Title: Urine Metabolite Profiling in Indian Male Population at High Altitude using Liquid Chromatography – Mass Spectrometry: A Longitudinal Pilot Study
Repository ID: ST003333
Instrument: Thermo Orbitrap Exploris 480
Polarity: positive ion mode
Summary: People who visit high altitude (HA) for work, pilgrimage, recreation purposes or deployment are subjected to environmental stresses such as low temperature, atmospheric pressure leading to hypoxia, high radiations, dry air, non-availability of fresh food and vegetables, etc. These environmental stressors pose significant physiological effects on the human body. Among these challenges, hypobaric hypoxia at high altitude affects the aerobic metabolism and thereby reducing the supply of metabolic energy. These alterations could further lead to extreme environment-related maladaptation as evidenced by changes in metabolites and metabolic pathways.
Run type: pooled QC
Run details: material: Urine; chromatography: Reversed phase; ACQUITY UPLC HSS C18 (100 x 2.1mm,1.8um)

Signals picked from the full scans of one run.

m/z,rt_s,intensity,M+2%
553.061,287,4.1e6,-
190.050,287,3.8e6,-
127.021,287,3.2e6,-
167.082,287,2.8e6,-
162.058,288,1.3e7,-
281.150,288,9.6e6,-
521.124,288,9.3e6,-
339.071,288,6.2e6,-
328.212,288,4.0e6,-
336.111,288,3.8e6,-
343.161,288,3.6e6,-
265.155,288,3.4e6,-
396.187,288,3.1e6,-
251.074,288,2.8e6,-
146.027,288,2.8e6,-
324.144,288,2.6e6,-
363.134,288,2.5e6,-
409.172,288,2.4e6,-
362.138,288,2.3e6,-
579.233,289,2.1e7,-
296.149,289,1.5e7,-
346.186,289,1.4e7,-
448.194,289,9.9e6,-
127.075,289,9.6e6,-
241.119,289,5.8e6,-
203.139,289,4.8e6,-
407.185,289,4.2e6,-
328.176,289,3.1e6,-
399.104,289,2.6e6,-
169.097,289,2.6e6,-
381.151,290,2.1e7,-
254.150,290,7.9e6,-
441.151,290,7.8e6,-
343.100,290,7.1e6,-
106.050,290,7.0e6,-
312.156,290,5.3e6,-
173.081,290,5.3e6,-
190.108,290,4.6e6,-
155.070,290,4.4e6,-
139.123,290,4.1e6,-
282.097,290,3.5e6,-
294.137,290,3.1e6,-
285.097,290,3.1e6,-
324.192,290,3.1e6,-
942.764,290,2.4e6,-
357.130,291,1.9e7,9
303.108,291,1.1e7,-
164.071,291,8.6e6,-
300.181,291,8.1e6,-
304.082,291,6.4e6,-
216.123,291,5.2e6,-
130.159,291,4.6e6,-
362.085,291,3.6e6,-
232.118,291,3.4e6,-
640.206,291,3.2e6,-
198.113,291,2.9e6,-
816.859,291,2.8e6,-
348.202,291,2.5e6,-
183.065,291,2.3e6,-
457.183,291,2.3e6,-
144.081,292,2.1e7,-
236.095,292,8.3e6,-
390.140,292,5.8e6,-
283.175,292,5.7e6,-
161.107,292,5.7e6,-
185.081,292,5.3e6,-
323.122,292,3.2e6,-
179.118,292,3.2e6,-
283.129,292,2.8e6,-
164.038,292,2.7e6,-
166.086,292,2.5e6,-
309.142,293,1.3e7,-
326.160,293,6.7e6,-
302.160,293,5.8e6,-
390.195,293,4.7e6,-
396.141,293,4.2e6,-
267.134,293,3.5e6,-
231.134,293,3.0e6,-
925.449,293,2.8e6,-
227.139,293,2.6e6,-
201.112,293,2.6e6,-
386.193,293,2.5e6,-
581.246,293,2.3e6,-
269.150,294,1.3e7,-
257.150,294,1.2e7,-
275.160,294,9.5e6,-
184.061,294,5.8e6,-
400.219,294,5.4e6,-
270.134,294,3.9e6,-
141.091,294,2.8e6,-
293.150,294,2.7e6,-
165.139,294,2.6e6,-
211.144,294,2.5e6,-
304.187,294,2.3e6,-
725.219,295,1.0e7,-
593.192,295,6.7e6,-
453.162,295,6.0e6,-
325.151,295,4.7e6,-
317.123,295,4.7e6,-
192.105,295,3.7e6,-
305.186,295,3.5e6,-
295.075,296,2.0e7,-
271.075,296,1.6e7,-
426.145,296,1.6e7,-
368.138,296,1.1e7,-
297.155,296,9.6e6,-
314.181,296,9.2e6,-
358.143,296,8.0e6,-
225.069,296,7.3e6,-
314.084,296,6.9e6,-
190.098,296,6.6e6,-
166.032,296,6.1e6,-
319.137,296,5.3e6,-
647.145,296,5.0e6,-
360.202,296,4.2e6,-
438.097,296,3.8e6,-
351.041,296,3.8e6,-
625.164,296,3.6e6,-
342.213,296,3.4e6,-
140.017,296,3.4e6,-
269.059,296,3.3e6,-
342.239,296,3.3e6,-
226.372,296,3.0e6,-
167.154,296,2.6e6,-
502.128,297,1.6e7,-
233.129,297,1.3e7,-
346.223,297,1.3e7,-
328.103,297,8.3e6,-
295.165,297,4.9e6,-
197.129,297,4.4e6,-
309.108,297,2.9e6,-
184.618,297,2.3e6,-
327.050,298,1.8e7,16
257.186,298,1.5e7,-
304.176,298,1.3e7,-
441.151,298,8.8e6,-
670.217,298,8.3e6,-
227.103,298,4.0e6,-
210.113,298,3.9e6,-
248.141,298,3.4e6,-
153.091,298,3.2e6,-
144.044,298,2.8e6,-
171.102,298,2.6e6,-
196.061,298,2.4e6,-
344.182,298,2.4e6,-
199.097,298,2.3e6,-
146.060,299,2.0e7,-
493.281,299,1.1e7,-
266.114,299,6.8e6,-
311.070,299,5.1e6,-
249.087,299,4.9e6,-
166.123,299,4.6e6,-
170.060,299,4.4e6,-
382.161,299,3.2e6,-
391.162,299,3.2e6,-
286.140,299,2.8e6,-
131.045,299,2.6e6,-
396.177,299,2.4e6,-
480.154,300,1.3e7,-
326.087,300,1.2e7,-
330.119,300,6.0e6,-
380.192,300,3.6e6,-
291.171,300,3.1e6,-
338.127,300,2.4e6,-
409.234,301,2.0e7,-
251.139,301,8.5e6,-
259.165,301,6.3e6,-
232.118,301,6.1e6,-
420.187,301,3.9e6,-
215.092,301,3.7e6,-
334.113,301,3.6e6,-
312.181,301,3.0e6,-
168.113,301,2.7e6,-
230.102,301,2.5e6,-
251.128,301,2.3e6,-
419.155,301,2.3e6,-
333.116,302,1.3e7,-
118.065,302,1.2e7,-
156.102,302,7.7e6,-
277.118,302,7.6e6,-
282.145,302,7.2e6,-
356.192,302,6.4e6,-
283.129,302,6.0e6,-
300.144,302,5.9e6,-
328.160,302,5.8e6,-
254.103,302,5.5e6,-
340.176,302,4.5e6,-
278.142,302,4.4e6,-
242.048,302,3.7e6,-
209.129,302,3.5e6,-
376.124,302,3.4e6,-
328.139,302,3.4e6,-
179.074,302,3.3e6,-
324.144,302,2.6e6,-
273.127,302,2.6e6,-
174.055,302,2.5e6,-
438.197,302,2.5e6,-
261.091,302,2.4e6,-
303.101,302,2.3e6,-
330.191,302,2.3e6,-
